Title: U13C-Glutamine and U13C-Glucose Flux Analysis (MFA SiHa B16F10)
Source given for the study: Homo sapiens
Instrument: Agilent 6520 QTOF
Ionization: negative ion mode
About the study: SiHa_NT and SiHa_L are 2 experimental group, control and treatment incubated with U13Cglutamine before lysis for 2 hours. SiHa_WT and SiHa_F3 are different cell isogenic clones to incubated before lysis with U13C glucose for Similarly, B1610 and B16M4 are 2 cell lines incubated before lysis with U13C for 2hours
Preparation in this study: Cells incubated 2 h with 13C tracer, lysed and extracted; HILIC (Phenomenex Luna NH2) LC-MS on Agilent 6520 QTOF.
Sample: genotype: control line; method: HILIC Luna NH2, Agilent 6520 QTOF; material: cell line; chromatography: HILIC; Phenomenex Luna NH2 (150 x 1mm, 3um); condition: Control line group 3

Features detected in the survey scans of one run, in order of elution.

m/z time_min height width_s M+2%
120.986 3.60 1.8e3 63 -
366.028 3.60 1.3e3 76 -
195.068 3.61 2.4e3 15 -
85.030 3.61 1.2e3 37 -
413.127 3.61 1.2e3 11 -
354.247 3.61 9.9e2 16 -
371.147 3.63 2.8e3 45 -
813.554 3.63 1.5e3 38 -
710.478 3.63 1.5e3 21 46
826.562 3.63 1.3e3 32 -
361.006 3.63 1.2e3 24 -
783.531 3.63 1.1e3 25 -
491.331 3.63 1.1e3 11 -
308.191 3.63 1.0e3 8 -
222.051 3.63 1.0e3 14 -
272.099 3.63 9.8e2 13 -
230.996 3.65 2.7e3 16 -
514.317 3.65 2.6e3 19 -
368.113 3.65 2.5e3 47 -
707.486 3.65 1.6e3 24 -
227.032 3.65 1.5e3 18 -
688.509 3.65 1.1e3 7 -
365.342 3.65 1.1e3 10 -
134.046 3.65 9.8e2 20 -
687.517 3.66 1.7e3 5 -
483.119 3.66 1.3e3 21 -
421.227 3.66 1.3e3 9 -
463.323 3.68 1.6e3 19 -
566.210 3.68 1.2e3 8 -
245.098 3.68 1.1e3 13 -
560.212 3.68 1.1e3 18 -
366.109 3.70 3.3e3 67 -
301.216 3.70 3.2e3 18 -
699.545 3.70 2.5e3 4 -
515.326 3.70 1.9e3 21 -
489.315 3.70 1.8e3 23 -
308.186 3.70 1.1e3 8 -
502.295 3.70 1.0e3 20 -
286.099 3.70 9.8e2 11 -
370.136 3.70 9.8e2 8 -
